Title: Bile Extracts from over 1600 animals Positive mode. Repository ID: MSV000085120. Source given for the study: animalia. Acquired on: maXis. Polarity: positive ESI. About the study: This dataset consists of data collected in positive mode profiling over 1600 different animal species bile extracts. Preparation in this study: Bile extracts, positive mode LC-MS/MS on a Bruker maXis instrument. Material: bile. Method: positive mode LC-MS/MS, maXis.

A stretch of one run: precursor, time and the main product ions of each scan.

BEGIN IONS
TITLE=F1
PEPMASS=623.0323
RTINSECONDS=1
289.942 6
331.955 11
351.957 7
353.949 6
393.971 20
413.981 13
415.974 14
455.988 21
475.993 23
477.988 48
540.007 100
541.005 11
558.015 34
623.032 91
END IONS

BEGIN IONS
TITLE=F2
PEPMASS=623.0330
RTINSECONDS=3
289.943 8
331.951 11
351.957 6
393.971 21
413.977 15
415.973 14
455.985 18
457.986 6
475.994 21
477.988 37
540.006 95
541.010 12
558.017 32
623.031 100
END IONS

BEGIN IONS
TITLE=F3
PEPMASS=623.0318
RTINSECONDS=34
269.932 7
331.952 11
351.963 8
393.971 18
413.977 13
415.973 12
455.988 17
475.990 19
477.989 38
478.980 6
540.005 100
541.007 11
558.022 32
623.035 83
END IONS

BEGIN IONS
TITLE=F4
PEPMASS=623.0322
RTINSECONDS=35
289.940 9
331.953 10
351.960 7
393.971 24
413.974 14
415.974 14
455.987 18
457.982 9
475.994 18
477.989 36
540.005 100
541.012 12
558.017 31
623.033 89
END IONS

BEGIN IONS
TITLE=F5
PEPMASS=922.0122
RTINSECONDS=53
160.991 4
746.151 4
789.988 4
922.010 100
END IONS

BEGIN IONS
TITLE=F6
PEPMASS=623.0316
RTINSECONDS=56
289.943 7
331.948 12
351.959 11
393.969 24
413.977 15
415.971 14
455.987 19
457.982 6
475.992 25
477.987 34
540.006 100
541.007 13
558.019 30
623.032 94
END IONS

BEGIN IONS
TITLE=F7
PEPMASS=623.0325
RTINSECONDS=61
269.934 6
289.944 7
331.951 17
351.958 10
393.971 25
413.978 18
415.976 13
455.986 23
475.988 23
477.988 40
540.005 100
541.010 13
558.015 34
623.033 93
END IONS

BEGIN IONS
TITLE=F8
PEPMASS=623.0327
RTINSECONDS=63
289.941 10
331.956 11
351.955 7
393.969 25
413.974 18
415.973 17
455.985 20
457.982 9
475.994 27
477.989 46
540.005 98
541.010 14
558.017 33
623.033 100
END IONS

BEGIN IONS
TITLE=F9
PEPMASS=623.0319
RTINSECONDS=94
289.941 7
291.939 6
331.950 11
393.967 22
413.975 14
415.971 13
455.990 19
457.983 7
475.995 25
477.989 35
540.006 100
541.008 11
558.016 31
623.031 87
END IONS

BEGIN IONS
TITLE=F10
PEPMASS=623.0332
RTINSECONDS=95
289.942 7
331.951 12
351.962 10
393.971 25
413.975 17
415.970 12
455.987 20
457.980 7
475.993 27
477.988 39
540.006 100
541.014 13
558.018 33
623.030 85
END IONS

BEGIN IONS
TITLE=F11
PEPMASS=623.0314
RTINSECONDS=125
289.945 6
331.951 11
351.956 7
393.971 19
413.972 14
415.972 11
455.982 19
457.982 8
475.994 22
477.990 37
540.006 100
541.010 13
558.018 33
623.032 100
END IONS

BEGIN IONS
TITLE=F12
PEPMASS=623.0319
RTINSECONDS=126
289.942 10
331.952 11
333.948 7
351.959 9
393.969 27
413.977 19
415.973 15
455.985 23
475.994 22
477.987 42
540.006 100
541.003 12
558.014 37
623.031 97
END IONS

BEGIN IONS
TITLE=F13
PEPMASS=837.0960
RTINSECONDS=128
216.062 100
217.067 17
238.046 33
272.013 7
299.069 7
447.058 8
447.089 6
453.096 6
520.016 5
644.004 20
807.991 5
END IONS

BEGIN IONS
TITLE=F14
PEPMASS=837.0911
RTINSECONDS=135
216.025 9
216.058 100
217.069 9
218.062 4
238.008 4
238.044 10
447.082 14
448.068 5
453.093 4
643.843 5
643.942 9
644.012 19
645.015 10
END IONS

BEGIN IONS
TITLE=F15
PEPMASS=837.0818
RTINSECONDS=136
215.080 5
216.061 100
217.056 11
238.052 13
355.071 6
448.083 5
553.086 5
643.966 13
644.006 18
780.823 5
END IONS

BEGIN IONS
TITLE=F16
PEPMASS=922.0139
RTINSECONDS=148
196.088 3
301.039 4
301.072 19
649.769 4
790.003 6
922.013 100
END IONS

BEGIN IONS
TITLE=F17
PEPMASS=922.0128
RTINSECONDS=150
300.997 4
301.074 56
302.064 4
303.061 6
323.062 3
409.083 3
430.243 3
575.804 4
789.988 3
922.019 100
END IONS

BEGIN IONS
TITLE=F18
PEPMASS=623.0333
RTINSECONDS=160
287.949 6
289.942 6
331.948 10
351.959 6
393.969 22
413.975 10
415.968 13
455.988 20
475.994 23
477.987 32
540.007 100
541.005 12
558.019 35
623.029 96
END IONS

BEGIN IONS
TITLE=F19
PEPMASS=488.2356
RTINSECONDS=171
126.062 10
139.085 8
170.010 9
170.055 100
171.055 6
172.042 7
172.072 30
201.113 6
208.123 7
215.029 6
229.117 10
265.155 6
301.183 7
345.204 6
END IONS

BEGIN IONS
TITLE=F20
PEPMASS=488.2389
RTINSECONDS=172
119.087 7
126.071 8
152.044 7
170.016 5
170.053 100
171.057 19
172.068 23
201.119 7
205.102 5
230.118 4
265.148 4
301.176 7
312.097 4
315.051 5
END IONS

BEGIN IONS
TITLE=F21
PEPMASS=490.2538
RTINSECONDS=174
124.049 10
126.062 10
170.023 12
170.054 100
171.059 8
172.043 7
172.075 21
203.065 6
233.124 6
265.141 6
266.086 6
266.147 5
296.093 5
488.210 5
END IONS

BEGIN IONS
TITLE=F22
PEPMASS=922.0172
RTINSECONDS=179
202.023 3
239.100 3
245.095 3
301.054 4
622.038 4
790.001 6
922.010 100
END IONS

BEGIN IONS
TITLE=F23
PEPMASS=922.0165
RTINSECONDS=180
662.063 4
696.489 3
789.982 4
810.131 3
922.014 100
END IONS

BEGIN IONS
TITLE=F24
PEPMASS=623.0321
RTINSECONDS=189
289.941 10
331.952 13
351.956 7
393.970 26
413.978 23
415.971 15
455.986 22
457.985 9
475.995 28
477.986 40
540.006 96
541.007 13
558.015 40
623.031 100
END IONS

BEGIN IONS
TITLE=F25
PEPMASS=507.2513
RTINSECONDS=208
126.022 14
158.100 7
173.134 8
175.144 14
208.062 8
217.157 13
336.231 8
382.202 10
382.239 22
383.226 9
397.298 9
398.289 10
489.240 15
507.254 100
END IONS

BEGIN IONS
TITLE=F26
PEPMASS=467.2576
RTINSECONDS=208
173.128 9
175.147 12
199.118 7
199.149 8
208.059 10
217.161 31
298.222 10
314.104 7
342.239 48
343.246 7
449.206 8
449.255 10
465.251 8
467.260 100
END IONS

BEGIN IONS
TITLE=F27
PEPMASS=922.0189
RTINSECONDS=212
131.032 5
337.134 4
448.213 4
567.267 4
638.166 5
922.018 100
END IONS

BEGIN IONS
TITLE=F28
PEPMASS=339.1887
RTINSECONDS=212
136.072 52
140.068 4
164.068 100
165.070 14
171.031 5
180.081 5
182.078 15
237.100 6
322.113 4
323.120 5
END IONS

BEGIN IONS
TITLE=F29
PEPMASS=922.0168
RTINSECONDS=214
211.094 4
323.034 3
327.148 4
418.090 3
435.034 3
579.104 4
621.756 3
789.991 4
862.419 3
922.019 100
END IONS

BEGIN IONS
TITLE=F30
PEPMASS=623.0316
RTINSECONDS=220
289.942 8
331.955 14
351.960 8
393.971 22
413.979 16
415.968 15
455.986 20
457.986 7
475.994 25
477.990 38
540.007 100
541.011 13
558.018 35
623.030 89
END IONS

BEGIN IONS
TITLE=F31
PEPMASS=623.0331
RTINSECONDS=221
289.944 9
331.952 11
351.959 9
393.969 22
413.978 15
415.970 13
455.985 22
457.981 7
475.990 25
477.988 40
540.005 100
541.003 13
558.017 34
623.032 90
END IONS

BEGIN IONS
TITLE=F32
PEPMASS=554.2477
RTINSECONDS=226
119.080 11
148.004 9
173.121 11
174.127 8
185.124 9
187.149 14
191.142 10
217.138 8
500.228 8
518.222 12
536.242 10
537.225 8
552.242 10
554.242 100
END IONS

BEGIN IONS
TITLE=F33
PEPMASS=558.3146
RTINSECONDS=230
109.092 5
159.114 4
173.137 5
186.084 100
187.087 10
189.160 4
197.133 4
199.140 3
223.146 4
251.135 3
265.145 4
327.235 3
540.306 3
558.316 57
END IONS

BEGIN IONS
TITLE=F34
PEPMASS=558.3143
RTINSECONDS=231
109.103 19
126.021 17
173.130 10
185.133 9
186.088 100
208.063 10
227.138 10
237.148 11
265.154 11
351.231 15
458.221 11
494.249 14
555.274 12
556.244 10
END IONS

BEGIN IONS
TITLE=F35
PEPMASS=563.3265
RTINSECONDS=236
176.115 3
420.301 6
421.297 3
437.329 21
438.220 8
438.312 100
439.217 3
439.310 36
440.294 4
524.239 2
545.308 4
560.260 25
561.260 14
563.323 48
END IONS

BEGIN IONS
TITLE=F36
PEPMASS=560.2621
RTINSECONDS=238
126.021 6
140.079 8
161.130 11
177.132 8
186.084 23
208.061 7
339.272 9
437.318 7
438.299 10
522.207 6
558.193 10
558.253 42
558.298 38
560.262 100
END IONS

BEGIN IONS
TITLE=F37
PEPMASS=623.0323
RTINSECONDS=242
289.943 7
331.952 9
351.960 7
393.968 22
413.979 13
415.970 14
455.989 19
457.982 6
475.996 23
477.988 38
540.007 96
541.009 12
558.016 30
623.032 100
END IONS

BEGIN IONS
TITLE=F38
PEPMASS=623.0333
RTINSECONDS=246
289.945 6
331.954 11
351.955 7
393.970 21
413.975 13
415.972 13
455.986 19
475.994 22
477.987 39
478.989 6
540.006 96
541.011 13
558.017 34
623.032 100
END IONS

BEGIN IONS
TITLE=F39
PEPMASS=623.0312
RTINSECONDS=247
289.944 6
331.953 13
351.960 10
393.970 24
413.976 16
415.971 16
455.985 19
457.983 7
475.994 23
477.989 41
540.006 99
541.008 12
558.017 34
623.031 100
END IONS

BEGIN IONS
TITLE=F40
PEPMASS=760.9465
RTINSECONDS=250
148.000 5
339.265 4
462.268 3
464.281 100
465.283 31
466.286 9
482.292 7
486.264 24
487.266 9
504.272 15
505.268 4
522.284 48
523.287 15
524.288 4
END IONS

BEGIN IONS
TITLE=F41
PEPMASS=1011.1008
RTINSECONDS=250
464.281 100
465.286 29
466.279 8
480.281 4
482.293 17
483.295 6
486.264 4
500.303 7
504.274 5
522.285 56
523.287 16
524.287 5
999.603 8
1000.614 5
END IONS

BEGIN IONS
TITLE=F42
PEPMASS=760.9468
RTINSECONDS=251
148.001 3
339.268 6
462.266 4
464.281 100
465.283 31
466.282 11
482.291 6
486.264 27
487.268 8
504.274 14
505.277 4
522.285 54
523.289 13
524.291 6
END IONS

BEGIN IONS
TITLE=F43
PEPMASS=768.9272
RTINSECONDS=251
201.162 9
321.253 4
339.271 8
462.266 5
464.280 100
465.284 38
466.283 11
482.287 5
486.269 10
487.269 5
502.228 10
503.237 4
522.280 19
523.297 7
END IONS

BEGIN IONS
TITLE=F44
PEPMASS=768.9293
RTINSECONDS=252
201.158 4
208.063 4
339.269 5
462.267 5
464.282 100
465.285 26
466.287 11
482.296 5
486.258 9
502.238 6
504.275 5
522.282 14
523.294 5
538.287 4
END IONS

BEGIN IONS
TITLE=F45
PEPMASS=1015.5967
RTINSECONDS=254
337.252 17
462.266 100
463.271 31
464.280 94
465.284 29
480.278 49
481.280 13
482.284 12
486.260 9
498.284 22
516.296 9
522.285 28
523.288 10
538.281 10
END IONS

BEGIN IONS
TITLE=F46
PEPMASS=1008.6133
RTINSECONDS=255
462.266 42
463.270 10
464.280 100
465.285 29
466.281 11
480.275 27
481.281 9
482.289 24
498.286 31
499.291 10
500.294 10
516.300 15
522.286 38
523.287 11
END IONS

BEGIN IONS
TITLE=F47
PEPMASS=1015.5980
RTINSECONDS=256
319.240 3
337.252 18
338.254 4
462.266 100
463.270 27
464.276 20
465.279 5
480.276 38
481.281 11
482.281 4
498.287 19
499.288 5
516.295 6
538.276 4
END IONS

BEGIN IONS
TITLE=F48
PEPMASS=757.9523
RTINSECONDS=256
255.206 4
337.249 18
338.253 5
462.266 89
463.268 29
464.282 100
465.284 30
466.283 8
480.278 30
481.281 10
482.288 10
498.290 15
499.290 5
522.289 7
END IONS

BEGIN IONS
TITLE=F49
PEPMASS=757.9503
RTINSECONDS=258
126.019 6
208.064 14
337.252 18
462.265 77
463.270 17
464.281 100
465.282 34
466.283 8
480.281 23
481.280 7
482.297 13
498.285 15
516.286 8
522.277 8
END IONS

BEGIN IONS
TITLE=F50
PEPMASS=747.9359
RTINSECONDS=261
126.020 13
337.253 6
355.262 8
356.264 2
462.265 11
463.267 4
464.279 17
465.281 4
480.276 100
481.279 29
482.278 10
498.287 27
499.290 9
500.289 3
END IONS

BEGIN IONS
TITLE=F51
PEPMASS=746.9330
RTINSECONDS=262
126.020 13
208.064 2
337.249 7
355.262 8
462.268 14
463.271 4
464.279 19
465.284 6
480.276 100
481.280 30
482.275 9
498.288 26
499.293 9
500.289 3
END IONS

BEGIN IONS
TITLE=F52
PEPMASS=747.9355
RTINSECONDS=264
126.021 33
337.252 17
339.272 11
462.261 40
463.266 15
464.209 11
464.285 98
465.283 33
466.295 11
480.275 100
481.280 28
482.280 18
498.287 29
499.288 13
END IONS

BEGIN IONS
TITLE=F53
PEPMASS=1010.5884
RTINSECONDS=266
464.282 100
465.286 31
466.285 8
482.292 44
483.295 13
500.300 15
501.306 6
504.276 10
520.270 10
522.284 95
523.288 29
524.279 8
999.608 9
1000.608 7
END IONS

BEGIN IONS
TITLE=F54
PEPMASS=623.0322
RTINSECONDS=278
289.942 8
331.953 12
351.957 8
393.968 19
413.975 15
415.971 13
455.989 20
457.985 7
475.993 24
477.989 39
540.007 100
541.009 10
558.016 33
623.032 100
END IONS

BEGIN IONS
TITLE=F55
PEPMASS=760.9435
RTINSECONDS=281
148.002 6
339.273 4
464.279 100
465.284 35
466.284 10
482.293 17
486.266 20
487.269 7
504.276 31
505.275 9
522.194 5
522.286 59
523.287 23
524.288 7
END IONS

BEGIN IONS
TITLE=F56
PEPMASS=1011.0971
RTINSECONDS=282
464.280 92
465.287 33
466.279 9
482.213 4
482.291 38
483.295 12
486.262 5
500.306 14
504.270 11
522.285 100
523.287 29
524.291 8
999.599 6
1000.619 5
END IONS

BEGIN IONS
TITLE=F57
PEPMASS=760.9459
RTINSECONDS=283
208.064 6
464.281 100
465.282 35
466.286 9
482.294 17
486.267 27
487.264 5
488.235 6
500.302 6
504.279 24
505.277 7
522.287 68
523.288 25
524.285 8
END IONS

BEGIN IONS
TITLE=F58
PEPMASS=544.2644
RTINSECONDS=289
107.086 3
149.128 2
187.141 2
213.163 3
319.246 3
435.285 2
481.275 3
522.239 2
525.234 3
525.319 3
526.227 4
526.265 4
542.250 3
544.267 100
END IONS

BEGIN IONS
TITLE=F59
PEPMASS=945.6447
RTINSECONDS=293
187.148 30
233.152 37
393.317 46
409.308 34
427.319 81
437.306 46
439.319 47
455.312 40
457.330 62
464.279 31
470.283 59
472.295 54
473.318 100
474.330 30
END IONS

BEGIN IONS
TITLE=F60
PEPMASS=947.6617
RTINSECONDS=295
191.142 56
233.150 50
247.166 43
393.316 83
412.275 26
421.312 49
439.321 100
440.323 39
457.332 90
464.280 51
472.293 27
472.313 28
473.319 37
475.347 44
END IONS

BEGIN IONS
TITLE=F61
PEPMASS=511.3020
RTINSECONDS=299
126.019 27
135.112 9
145.098 8
173.133 11
201.164 12
215.183 16
217.129 10
217.160 9
257.185 10
339.268 26
368.302 10
414.299 21
493.300 14
511.300 100
END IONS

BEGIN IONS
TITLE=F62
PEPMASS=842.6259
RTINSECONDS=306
321.255 9
339.267 11
340.264 5
355.259 6
356.243 5
356.293 7
357.283 5
414.298 100
415.300 31
416.309 11
432.313 21
433.316 6
450.285 5
450.324 6
END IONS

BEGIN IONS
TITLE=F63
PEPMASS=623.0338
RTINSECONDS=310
331.952 20
333.947 7
351.959 12
393.971 30
413.976 16
415.971 16
455.988 21
457.973 7
475.995 26
477.992 37
540.006 100
541.006 10
558.014 25
623.034 92
END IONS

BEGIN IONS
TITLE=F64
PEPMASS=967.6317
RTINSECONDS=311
387.328 5
414.299 3
427.314 3
439.317 3
464.279 12
467.274 3
473.323 6
493.291 8
494.300 3
495.306 100
496.312 30
497.327 9
498.329 3
536.344 4
END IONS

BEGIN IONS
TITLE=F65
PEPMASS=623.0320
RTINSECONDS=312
331.956 12
351.956 11
353.955 9
393.968 26
413.977 16
415.974 12
455.987 21
457.985 8
475.993 27
477.987 42
540.007 100
541.018 10
558.019 33
623.031 96
END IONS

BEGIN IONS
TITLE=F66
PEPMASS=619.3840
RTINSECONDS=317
177.163 15
189.162 9
203.179 12
289.943 12
393.968 23
413.977 14
415.973 13
425.340 30
455.988 22
457.984 11
475.993 26
477.986 34
540.002 100
558.017 40
END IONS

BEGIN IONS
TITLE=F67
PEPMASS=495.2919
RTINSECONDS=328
109.100 19
121.100 20
126.022 19
133.099 22
161.128 36
184.072 81
195.115 19
197.119 25
201.167 27
220.973 21
233.114 19
255.170 21
255.198 25
493.291 100
END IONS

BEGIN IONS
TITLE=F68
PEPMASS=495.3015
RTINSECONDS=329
147.111 6
173.133 9
184.066 17
185.133 7
189.122 6
203.135 5
213.161 4
245.162 4
253.187 5
337.252 6
391.287 5
397.301 4
493.280 12
495.303 100
END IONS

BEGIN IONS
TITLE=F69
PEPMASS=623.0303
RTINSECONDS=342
287.946 7
289.942 11
331.949 11
393.967 25
413.974 14
415.971 14
455.990 20
457.978 7
475.994 24
477.991 42
540.005 100
541.011 13
558.016 35
623.031 79
END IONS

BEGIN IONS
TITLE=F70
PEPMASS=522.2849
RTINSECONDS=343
104.105 11
125.000 4
148.002 11
184.072 100
185.074 9
337.275 2
481.329 7
486.259 7
487.261 2
502.332 3
520.333 5
END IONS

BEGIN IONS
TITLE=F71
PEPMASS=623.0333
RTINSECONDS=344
289.941 7
331.951 14
351.962 8
393.969 19
413.977 19
415.973 16
455.988 19
457.986 11
475.994 22
477.986 42
540.008 100
541.008 11
558.013 28
623.031 88
END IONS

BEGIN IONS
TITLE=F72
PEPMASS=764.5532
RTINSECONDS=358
126.016 11
175.141 10
184.074 10
208.059 41
215.177 23
229.191 13
243.175 11
321.250 11
339.270 48
464.212 17
464.280 100
465.286 47
466.268 12
487.269 14
END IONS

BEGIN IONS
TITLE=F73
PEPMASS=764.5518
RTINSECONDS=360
133.105 12
175.148 11
184.071 9
201.156 11
208.064 14
211.148 9
215.177 15
262.094 9
314.141 12
321.248 12
339.261 30
464.282 100
465.286 26
466.291 14
END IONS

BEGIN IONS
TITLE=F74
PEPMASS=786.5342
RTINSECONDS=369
147.956 6
148.001 78
184.068 24
479.294 9
486.153 10
486.264 100
487.259 26
488.272 8
504.276 34
505.274 7
661.485 11
661.518 15
662.526 18
786.527 16
END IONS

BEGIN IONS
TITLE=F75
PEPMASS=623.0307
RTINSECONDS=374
289.941 9
331.954 17
351.957 10
353.955 10
393.967 24
413.970 14
415.971 13
455.987 26
475.993 24
477.986 38
540.006 99
541.002 12
558.016 37
623.031 100
END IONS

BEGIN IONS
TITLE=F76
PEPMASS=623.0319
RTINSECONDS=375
289.937 9
331.955 18
351.962 12
393.969 30
413.982 18
415.974 14
455.992 21
457.986 10
475.994 22
477.990 44
540.005 95
541.006 18
558.010 35
623.031 100
END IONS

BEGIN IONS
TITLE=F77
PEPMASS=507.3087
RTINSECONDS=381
109.104 87
114.060 69
184.074 100
203.170 77
215.185 69
220.147 70
233.145 90
463.319 80
464.267 59
505.277 90
505.376 78
END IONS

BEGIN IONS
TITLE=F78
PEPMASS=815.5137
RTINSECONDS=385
184.070 10
235.132 1
241.044 1
258.809 1
266.143 1
482.329 1
519.186 1
538.270 1
612.271 1
811.520 1
815.514 100
END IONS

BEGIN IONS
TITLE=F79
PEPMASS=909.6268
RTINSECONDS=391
191.139 14
201.165 16
203.147 17
217.152 13
233.153 16
245.153 19
249.145 13
391.296 15
409.294 19
419.296 14
437.301 100
438.306 20
455.310 77
456.313 32
END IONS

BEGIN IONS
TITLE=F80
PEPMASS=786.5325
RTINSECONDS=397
148.001 65
148.998 7
184.072 32
361.256 6
486.264 100
487.262 25
488.258 12
504.280 35
505.236 5
505.278 11
661.515 21
662.510 10
768.523 5
783.502 6
END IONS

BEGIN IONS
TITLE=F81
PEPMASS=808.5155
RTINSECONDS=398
184.071 24
185.161 4
321.248 4
526.073 4
526.142 4
526.261 75
527.169 5
527.256 18
528.258 4
542.210 4
808.516 100
END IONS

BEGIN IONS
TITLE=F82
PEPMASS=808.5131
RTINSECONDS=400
184.075 31
481.350 4
486.266 5
494.284 4
524.245 4
526.182 10
526.257 74
527.237 22
565.328 5
614.107 4
808.513 100
END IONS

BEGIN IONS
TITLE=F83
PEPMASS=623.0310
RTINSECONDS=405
289.933 8
290.927 8
331.951 15
351.958 9
393.971 22
413.976 17
415.968 14
455.988 26
475.992 23
477.990 37
540.005 100
541.013 11
558.013 19
623.031 96
END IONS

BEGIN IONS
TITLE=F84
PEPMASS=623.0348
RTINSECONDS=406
289.942 8
331.951 16
351.959 8
393.968 21
413.974 14
415.971 16
455.984 22
475.988 23
477.989 51
478.988 9
540.005 100
541.009 13
558.018 31
623.030 100
END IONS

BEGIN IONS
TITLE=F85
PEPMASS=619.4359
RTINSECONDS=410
289.940 7
331.949 16
351.954 12
353.956 8
391.976 6
393.970 20
413.974 11
415.974 12
455.993 13
475.994 24
477.990 37
540.003 100
558.008 23
619.441 74
END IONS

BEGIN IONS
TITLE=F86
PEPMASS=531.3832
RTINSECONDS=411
133.086 2
134.996 4
140.060 2
172.071 3
349.142 2
493.326 47
494.278 3
494.337 6
529.364 3
531.385 100
END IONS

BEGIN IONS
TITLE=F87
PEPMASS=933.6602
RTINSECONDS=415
184.063 8
424.204 6
463.289 14
463.323 22
464.236 6
464.296 8
464.321 12
481.320 12
491.300 7
493.328 100
494.337 36
495.332 12
809.524 11
929.652 7
END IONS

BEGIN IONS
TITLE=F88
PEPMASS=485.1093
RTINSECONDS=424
225.042 5
245.150 5
262.988 9
263.044 37
264.048 6
319.051 10
319.109 73
320.102 11
360.152 5
375.168 100
393.191 6
431.210 8
432.233 5
483.346 6
END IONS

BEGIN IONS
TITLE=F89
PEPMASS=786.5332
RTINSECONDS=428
148.001 71
184.072 50
361.251 8
379.260 5
486.259 100
487.266 36
488.259 11
504.277 25
505.273 6
522.293 5
661.513 28
662.456 5
662.515 11
786.541 14
END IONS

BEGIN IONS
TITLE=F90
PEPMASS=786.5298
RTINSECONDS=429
148.000 76
150.000 10
184.072 60
486.262 100
487.266 41
488.248 10
488.276 10
504.279 23
505.280 10
522.275 8
661.521 23
662.522 15
769.514 6
786.536 21
END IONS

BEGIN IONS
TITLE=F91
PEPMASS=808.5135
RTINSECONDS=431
184.037 6
184.073 58
353.258 11
466.270 4
477.327 10
479.323 7
486.265 6
526.258 79
527.160 5
527.258 36
528.206 10
528.266 15
806.513 5
808.516 100
END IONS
